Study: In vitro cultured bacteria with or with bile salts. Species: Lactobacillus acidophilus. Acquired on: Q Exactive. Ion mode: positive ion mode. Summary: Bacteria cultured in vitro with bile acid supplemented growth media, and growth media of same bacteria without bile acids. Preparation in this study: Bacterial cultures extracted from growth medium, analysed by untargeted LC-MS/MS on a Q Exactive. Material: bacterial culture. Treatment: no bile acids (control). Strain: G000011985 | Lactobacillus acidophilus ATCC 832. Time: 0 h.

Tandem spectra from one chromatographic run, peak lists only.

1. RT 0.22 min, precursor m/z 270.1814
strong (>30%): 104.9923
medium (5-30%): 86.0964 90.9766 116.9923 134.0190 135.0030 164.9300 165.0134 203.0529 225.0343
weak (<5%): 165.0013
